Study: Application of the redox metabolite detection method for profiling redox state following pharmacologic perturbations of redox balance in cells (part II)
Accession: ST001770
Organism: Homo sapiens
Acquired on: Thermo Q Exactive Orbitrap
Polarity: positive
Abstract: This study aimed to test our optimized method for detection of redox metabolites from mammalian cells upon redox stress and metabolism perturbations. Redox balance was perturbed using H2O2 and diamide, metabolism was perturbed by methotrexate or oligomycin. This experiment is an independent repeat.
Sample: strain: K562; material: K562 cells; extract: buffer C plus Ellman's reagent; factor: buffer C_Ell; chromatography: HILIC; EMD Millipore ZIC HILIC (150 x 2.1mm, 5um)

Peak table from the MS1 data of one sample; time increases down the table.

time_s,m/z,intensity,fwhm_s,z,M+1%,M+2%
806,779.245,5.7e4,11,-,-,-
806,233.174,4.5e4,35,-,-,-
806,265.179,4.4e4,18,-,-,-
808,714.642,8.4e5,31,-,-,-
808,714.726,6.6e5,42,-,-,-
808,289.053,2.6e5,26,-,-,-
808,659.669,2.3e5,37,-,-,-
808,779.336,2.2e5,9,-,-,-
808,714.392,1.8e5,13,-,-,-
808,147.105,1.5e5,17,-,-,-
808,266.966,8.0e4,37,-,-,-
808,365.035,6.6e4,17,-,-,-
808,174.128,5.8e4,33,-,-,-
810,355.154,4.1e5,78,1,21,-
810,659.747,3.5e5,33,-,-,-
810,779.426,3.2e5,24,-,-,-
810,779.791,2.0e5,33,-,-,-
810,189.134,2.0e5,20,-,-,-
810,137.065,1.8e5,20,-,-,-
810,509.090,1.1e5,17,-,-,-
810,387.030,1.0e5,15,-,-,-
810,305.018,6.7e4,24,-,-,-
810,409.011,6.1e4,11,-,-,-
810,332.005,5.0e4,35,-,-,-
812,129.102,8.3e5,11,-,-,-
812,191.077,7.9e5,24,1,5,-
812,714.558,6.9e5,26,3,74,-
812,137.103,5.4e5,9,-,-,-
812,714.475,4.3e5,37,3,149,-
812,779.609,3.6e5,20,-,-,-
812,779.699,3.6e5,13,-,-,-
812,659.824,2.6e5,35,-,-,-
812,399.144,2.5e5,35,-,-,-
812,147.108,2.4e5,11,-,-,-
812,659.978,2.2e5,15,-,-,-
812,857.469,1.5e5,31,-,-,-
812,255.097,1.3e5,33,-,-,-
812,311.035,1.3e5,28,-,-,-
812,857.669,1.2e5,24,-,-,-
812,203.183,1.1e5,163,-,-,-
